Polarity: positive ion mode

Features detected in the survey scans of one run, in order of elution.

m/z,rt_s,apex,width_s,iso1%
581.545,1055,5.1e1,5,-
539.486,1055,3.1e1,5,-
626.517,1055,3.0e1,4,-
1021.573,1055,4.4e1,4,-
758.684,1055,1.3e1,4,-
441.272,1056,5.0e1,4,-
445.098,1056,3.5e1,3,-
229.138,1056,3.1e1,10,-
215.122,1056,2.5e1,6,-
773.732,1056,2.1e1,3,-
717.607,1056,1.5e1,3,-
471.076,1056,5.1e1,3,-
524.476,1056,3.6e1,7,-
657.555,1056,2.2e1,5,-
469.895,1057,7.2e1,6,-
186.147,1057,4.0e1,4,-
724.624,1057,2.1e1,5,-
712.615,1057,1.8e1,5,-
652.608,1057,6.1e1,5,-
607.539,1057,4.8e1,4,-
105.961,1057,3.8e1,4,-
559.453,1057,2.6e1,7,-
1045.658,1057,2.2e1,3,-
646.578,1058,7.0e1,14,-
567.525,1058,3.7e1,6,59
666.766,1058,3.3e1,5,-
613.517,1058,2.3e1,5,-
525.493,1058,2.3e1,7,-
717.632,1058,2.2e1,5,-
678.617,1058,5.9e1,6,-
550.501,1058,5.2e1,4,-
695.637,1058,2.0e1,7,-
938.692,1059,5.9e1,12,-
633.573,1059,2.9e1,4,-
1346.580,1059,2.4e1,6,-
509.460,1059,1.4e1,5,-
647.593,1059,3.1e1,4,-
587.493,1059,2.4e1,4,-
570.472,1059,1.7e1,4,-
217.106,1059,1.3e1,4,-
580.531,1060,6.5e1,3,-
660.582,1060,6.2e1,8,-
734.736,1060,5.9e1,8,-
1021.567,1060,5.0e1,3,-
1246.663,1060,4.3e1,6,-
603.512,1060,4.1e1,5,-
597.575,1060,3.0e1,6,-
643.539,1060,2.4e1,4,-
750.700,1060,2.3e1,4,-
1042.720,1060,7.3e1,10,39
802.726,1060,5.5e1,7,-
649.603,1060,4.2e1,4,-
588.511,1060,3.3e1,5,-
1149.700,1060,2.9e1,9,-
665.626,1060,2.7e1,4,-
1126.671,1060,2.0e1,4,-
939.699,1060,1.4e1,4,-
673.840,1061,6.0e1,10,-
537.876,1061,5.2e1,5,-
674.604,1061,4.8e1,6,-
877.775,1061,4.8e1,5,-
1013.740,1061,4.6e1,5,-
703.829,1061,2.4e1,5,-
854.727,1061,2.2e1,3,-
674.615,1061,5.8e1,7,-
1178.669,1061,5.2e1,7,-
945.756,1061,5.2e1,7,-
595.550,1061,5.1e1,2,-
1314.639,1061,3.9e1,6,-
1022.546,1061,3.4e1,6,-
940.750,1061,1.9e1,4,-
1008.694,1061,1.8e1,5,-
1110.682,1062,7.3e1,7,-
809.796,1062,5.8e1,10,-
666.625,1062,4.4e1,4,-
688.632,1062,3.9e1,5,-
1142.631,1062,3.2e1,10,-
599.501,1062,2.7e1,5,-
883.396,1062,1.9e1,3,-
1110.699,1062,6.9e1,8,-
618.543,1062,6.5e1,6,-
605.859,1062,6.4e1,11,-
538.504,1062,4.8e1,8,-
520.443,1062,2.5e1,7,-
1181.628,1062,2.1e1,2,-
959.490,1062,2.1e1,5,-
492.424,1062,1.8e1,5,-
741.818,1063,6.5e1,11,-
582.559,1063,5.9e1,5,-
658.578,1063,4.5e1,12,-
401.913,1063,4.2e1,10,-
548.474,1063,4.1e1,8,-
572.466,1063,3.2e1,3,-
1285.647,1063,2.8e1,6,-
326.863,1063,2.7e1,6,-
639.614,1063,2.6e1,9,-
671.571,1063,1.4e1,6,-
596.571,1063,6.3e1,5,-
609.412,1063,4.6e1,5,-
621.564,1063,4.6e1,8,-
673.587,1063,3.0e1,11,-
547.466,1063,2.8e1,4,-
573.472,1063,2.3e1,7,-
592.539,1064,7.2e1,6,-
618.553,1064,6.1e1,8,-
877.769,1064,5.0e1,5,-
642.542,1064,3.8e1,5,-
1217.659,1064,3.3e1,4,-
750.711,1064,2.8e1,3,-
959.511,1064,2.3e1,4,-
598.781,1064,2.0e1,4,-
909.718,1064,2.0e1,4,-
621.402,1064,6.8e1,6,-
582.549,1064,5.6e1,4,-
554.531,1064,4.8e1,5,-
720.694,1064,2.4e1,5,-
469.899,1065,7.4e1,4,-
662.604,1065,6.5e1,10,-
564.503,1065,6.4e1,4,58
690.631,1065,6.2e1,6,-
802.739,1065,5.3e1,6,-
672.590,1065,4.5e1,3,-
628.526,1065,3.9e1,3,-
686.606,1065,3.4e1,6,-
599.471,1065,2.8e1,3,-
802.719,1066,4.7e1,6,-
637.599,1066,4.3e1,4,-
613.500,1066,3.3e1,2,-
679.636,1066,3.3e1,3,-
441.285,1066,3.2e1,5,46
532.459,1066,2.4e1,3,-
773.761,1066,2.2e1,4,-
1045.688,1066,2.2e1,2,-
660.589,1066,6.1e1,3,-
579.515,1066,5.8e1,5,-
734.737,1066,5.5e1,4,-
581.538,1066,5.1e1,3,-
524.485,1066,4.3e1,5,-
600.500,1066,4.2e1,7,-
520.454,1066,3.4e1,5,-
587.481,1066,3.2e1,6,-
541.512,1066,2.2e1,3,-
486.236,1066,2.0e1,5,-
650.612,1067,7.2e1,4,-
632.560,1067,6.7e1,7,-
568.543,1067,6.1e1,14,-
638.602,1067,5.2e1,4,-
702.640,1067,4.3e1,3,-
510.467,1067,3.3e1,10,-
547.458,1067,2.4e1,4,-
564.514,1067,5.7e1,3,-
692.643,1067,5.2e1,3,-
567.516,1067,5.0e1,3,-
718.646,1067,3.0e1,3,-
664.625,1068,7.0e1,3,-
553.520,1068,3.6e1,4,-
563.491,1068,3.6e1,6,-
215.123,1068,2.9e1,5,-
105.961,1068,4.6e1,8,-
625.594,1068,3.3e1,4,-
681.668,1068,2.3e1,4,-
190.980,1069,6.1e1,2,-
102.515,1069,5.8e1,2,-
100.016,1069,5.7e1,2,-
225.902,1070,3.3e1,3,-
178.994,1070,3.3e1,5,-
139.927,1070,3.0e1,3,-
158.002,1070,6.9e1,2,-
240.884,1070,4.2e1,3,-
183.959,1070,4.2e1,4,-
145.932,1071,5.3e1,5,-
124.961,1071,3.3e1,7,-
130.012,1071,3.2e1,8,-
165.985,1072,7.5e1,6,-
259.879,1072,5.0e1,4,-
283.899,1072,3.4e1,8,-
139.469,1072,2.1e1,4,-
341.798,1073,6.6e1,3,-
286.873,1073,3.4e1,2,-
214.886,1073,2.4e1,5,-
217.862,1073,2.2e1,4,-
397.728,1073,2.0e1,4,-
274.854,1074,7.3e1,4,-
133.932,1074,2.3e1,4,-
163.997,1074,2.5e1,5,-
293.853,1074,2.1e1,4,-
108.967,1074,1.5e1,5,-
358.792,1075,4.6e1,6,-
195.997,1075,1.5e1,4,-
169.978,1075,6.2e1,12,-
139.966,1076,5.7e1,3,-
156.971,1076,4.4e1,5,-
153.980,1076,3.1e1,4,-
223.988,1076,2.4e1,3,-
163.992,1076,2.0e1,9,-
102.018,1076,2.0e1,13,-
480.688,1076,1.8e1,3,-
453.757,1076,5.3e1,5,-
142.962,1076,4.7e1,4,-
259.881,1076,4.1e1,5,-
